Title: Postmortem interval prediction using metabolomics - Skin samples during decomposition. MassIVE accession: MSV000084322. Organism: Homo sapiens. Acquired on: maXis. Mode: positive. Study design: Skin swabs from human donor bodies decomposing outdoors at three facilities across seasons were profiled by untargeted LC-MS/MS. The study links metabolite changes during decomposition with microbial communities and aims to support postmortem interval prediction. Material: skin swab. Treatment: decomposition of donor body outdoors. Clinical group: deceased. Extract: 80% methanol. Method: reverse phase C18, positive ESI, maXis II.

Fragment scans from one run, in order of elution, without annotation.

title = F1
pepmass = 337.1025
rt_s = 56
# Peak m/z,intensity (%)
163.9890,7
215.8793,2
258.0055,2
319.1370,2
321.2111,6
333.1792,4
337.1002,100
END

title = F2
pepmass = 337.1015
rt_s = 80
# Peak m/z,intensity (%)
225.0389,8
337.1046,100
END

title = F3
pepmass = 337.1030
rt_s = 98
# Peak m/z,intensity (%)
181.0738,8
288.2502,3
337.0996,100
END

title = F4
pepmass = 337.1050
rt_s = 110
# Peak m/z,intensity (%)
197.0404,10
247.9521,4
251.0598,9
253.1202,15
283.2460,13
287.1587,4
337.1019,100
END

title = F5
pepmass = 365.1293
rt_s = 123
# Peak m/z,intensity (%)
197.8022,5
218.9879,13
243.0897,13
321.1282,12
328.2198,10
361.7297,6
365.1339,100
END

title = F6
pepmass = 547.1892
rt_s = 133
# Peak m/z,intensity (%)
179.0841,11
228.1362,10
234.1356,14
337.1036,100
337.3315,11
338.1199,14
365.0120,11
467.0505,9
473.1356,9
545.2561,13
END

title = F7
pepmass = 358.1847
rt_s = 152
# Peak m/z,intensity (%)
128.0701,10
163.0258,21
163.0700,37
172.0295,9
172.0630,100
173.0669,29
280.1521,10
323.1742,10
356.1670,8
358.1799,66
END

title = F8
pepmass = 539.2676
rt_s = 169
# Peak m/z,intensity (%)
158.1132,9
181.0497,17
216.0673,8
295.1591,9
337.0918,23
339.0981,7
481.2488,14
482.1752,8
482.2790,9
539.2632,100
END

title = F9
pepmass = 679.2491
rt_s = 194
# Peak m/z,intensity (%)
171.1131,5
307.1453,5
337.0533,8
337.1048,50
338.0175,6
338.0800,9
338.1107,16
365.1362,100
366.1393,26
490.2479,5
END

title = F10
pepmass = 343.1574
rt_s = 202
# Peak m/z,intensity (%)
99.0451,5
105.0094,11
105.0338,14
163.0741,100
164.0780,6
176.0822,5
181.0507,10
193.0762,5
212.9828,6
317.9286,5
END

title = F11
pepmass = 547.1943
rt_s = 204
# Peak m/z,intensity (%)
233.0822,20
234.0826,3
271.0813,3
272.0895,4
337.1031,100
338.0991,25
339.1045,8
504.2091,3
530.3158,4
545.2913,4
END

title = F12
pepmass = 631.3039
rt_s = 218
# Peak m/z,intensity (%)
98.9855,100
133.0747,6
149.0576,7
175.1010,5
177.1145,5
211.1061,58
212.1089,9
229.1237,8
421.2130,31
422.2186,13
END

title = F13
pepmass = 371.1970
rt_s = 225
# Peak m/z,intensity (%)
173.0966,29
175.0977,37
195.0982,29
200.1006,53
201.0989,39
202.1086,35
265.1006,30
369.1951,100
369.2360,36
369.2802,33
END

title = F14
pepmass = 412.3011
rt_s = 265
# Peak m/z,intensity (%)
98.9865,7
114.0983,6
180.1655,7
226.1073,6
226.1799,100
227.1852,14
329.2450,6
361.2131,6
392.2529,6
412.3070,35
END

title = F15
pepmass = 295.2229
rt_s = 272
# Peak m/z,intensity (%)
156.0925,31
163.0734,34
175.0977,33
181.1212,35
211.0741,28
277.1855,60
277.2162,100
293.1518,40
293.2144,40
295.2185,53
END

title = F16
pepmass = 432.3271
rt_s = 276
# Peak m/z,intensity (%)
132.0592,20
172.0767,5
189.1160,10
277.1772,5
288.2061,6
398.3112,7
414.3226,24
415.2118,6
430.1859,6
432.3269,100
END

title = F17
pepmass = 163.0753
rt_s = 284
# Peak m/z,intensity (%)
105.0032,10
105.0352,36
106.0234,17
163.0785,100
END

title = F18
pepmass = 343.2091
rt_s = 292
# Peak m/z,intensity (%)
86.0266,6
97.0606,6
105.0201,9
105.0371,17
159.1262,6
163.0363,12
163.0758,100
164.0766,10
207.1065,8
343.2132,50
END

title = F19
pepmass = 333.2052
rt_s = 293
# Peak m/z,intensity (%)
109.1035,3
149.0556,13
150.0623,4
163.0714,3
163.1507,3
171.0869,3
171.1359,5
277.2046,3
279.2327,7
333.2003,100
END

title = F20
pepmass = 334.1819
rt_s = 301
# Peak m/z,intensity (%)
149.0597,100
152.0600,26
171.1403,32
174.0812,38
177.1196,27
232.1319,24
277.0956,64
299.2095,22
316.2012,32
321.1182,23
END

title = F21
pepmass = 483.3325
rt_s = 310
# Peak m/z,intensity (%)
91.0569,19
99.0796,17
171.1050,23
189.1123,100
277.2123,30
278.2184,21
279.2398,19
293.2039,52
295.2255,33
365.2345,25
END

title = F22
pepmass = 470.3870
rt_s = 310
# Peak m/z,intensity (%)
161.0394,22
163.1027,23
171.1315,43
186.1526,28
188.1250,40
261.1063,100
295.2296,33
453.2353,34
468.3170,71
470.3822,100
END

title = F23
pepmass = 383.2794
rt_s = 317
# Peak m/z,intensity (%)
104.0677,13
233.2235,12
243.2061,19
261.2178,100
263.2337,16
279.2246,16
293.2131,20
365.2645,23
381.1282,73
383.2809,21
END

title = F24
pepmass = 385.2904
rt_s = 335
# Peak m/z,intensity (%)
95.0845,48
161.1355,45
179.1252,53
179.1440,56
180.1385,40
189.1100,71
263.2358,100
349.2348,58
365.2642,47
367.2804,58
END

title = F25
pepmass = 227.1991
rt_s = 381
# Peak m/z,intensity (%)
100.0759,4
102.0939,9
117.1114,4
149.0598,4
171.8107,4
181.1426,5
186.1872,4
208.1293,4
210.2164,3
227.1962,100
END

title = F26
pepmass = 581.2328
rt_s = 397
# Peak m/z,intensity (%)
163.0698,5
241.2033,7
254.2365,8
281.2191,6
361.1220,19
459.2090,6
579.2980,6
579.3517,10
579.4695,5
581.2323,100
END

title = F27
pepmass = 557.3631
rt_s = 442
# Peak m/z,intensity (%)
169.1234,18
209.1593,29
227.1619,100
228.1694,24
267.1490,21
283.2579,20
335.2177,18
485.2894,20
554.4262,17
555.3002,25
END

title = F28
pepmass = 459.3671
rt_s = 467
# Peak m/z,intensity (%)
133.0883,11
226.2135,24
288.1849,12
301.2061,19
309.2793,100
310.2370,11
310.2749,19
456.3307,13
457.2865,17
457.3394,19
END

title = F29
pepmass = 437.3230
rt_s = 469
# Peak m/z,intensity (%)
98.9843,100
174.1571,7
239.1415,40
322.3111,12
341.3478,8
379.1678,9
379.3000,56
380.3031,9
421.3504,7
437.3248,38
END

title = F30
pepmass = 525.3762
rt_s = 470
# Peak m/z,intensity (%)
208.1603,6
227.1349,10
227.1908,4
245.1385,7
311.2288,3
339.2430,3
339.2892,13
509.3680,5
509.3945,6
525.3707,100
END

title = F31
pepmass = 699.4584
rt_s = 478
# Peak m/z,intensity (%)
149.1008,76
227.2114,77
249.0217,78
280.2268,78
283.2684,81
348.0107,77
399.3336,81
413.2256,81
533.3902,100
696.5455,91
END

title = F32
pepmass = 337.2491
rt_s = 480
# Peak m/z,intensity (%)
99.1160,77
173.1919,55
197.1984,75
199.8025,35
201.2396,98
275.0472,35
305.9337,37
322.7535,100
335.2539,82
END

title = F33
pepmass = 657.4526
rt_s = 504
# Peak m/z,intensity (%)
250.0775,4
278.2079,4
313.2729,5
339.2549,4
422.2985,4
621.4678,5
654.4443,8
655.4326,4
655.4939,5
657.4518,100
END

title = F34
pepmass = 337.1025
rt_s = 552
# Peak m/z,intensity (%)
125.0998,10
156.1382,5
250.1945,2
335.2547,12
335.3060,9
337.1023,100
END

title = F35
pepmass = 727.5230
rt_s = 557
# Peak m/z,intensity (%)
115.0794,7
152.0433,7
227.1954,9
471.2776,7
723.5445,8
724.5078,17
725.4727,10
725.5319,17
725.5808,38
727.5253,100
END

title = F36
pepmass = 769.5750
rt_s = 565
# Peak m/z,intensity (%)
199.1711,14
226.2151,34
227.1974,72
228.2023,60
229.2060,35
255.2262,57
256.2338,78
257.2331,18
487.3325,27
769.5839,100
END

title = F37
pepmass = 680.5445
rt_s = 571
# Peak m/z,intensity (%)
226.2168,48
227.2011,55
228.1987,63
229.2031,31
255.2324,42
256.2364,100
257.2440,17
337.0965,13
365.1408,16
680.5441,52
END

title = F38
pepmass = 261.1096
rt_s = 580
# Peak m/z,intensity (%)
159.1120,34
175.8367,32
177.1127,100
END

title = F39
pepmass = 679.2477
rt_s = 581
# Peak m/z,intensity (%)
187.1076,14
267.2346,20
297.1473,15
337.0553,17
337.0959,55
365.0770,26
365.1331,100
366.1294,20
653.2996,16
676.6227,21
END

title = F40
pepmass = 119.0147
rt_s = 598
# Peak m/z,intensity (%)
108.9429,73
112.9590,100
114.9583,68
END
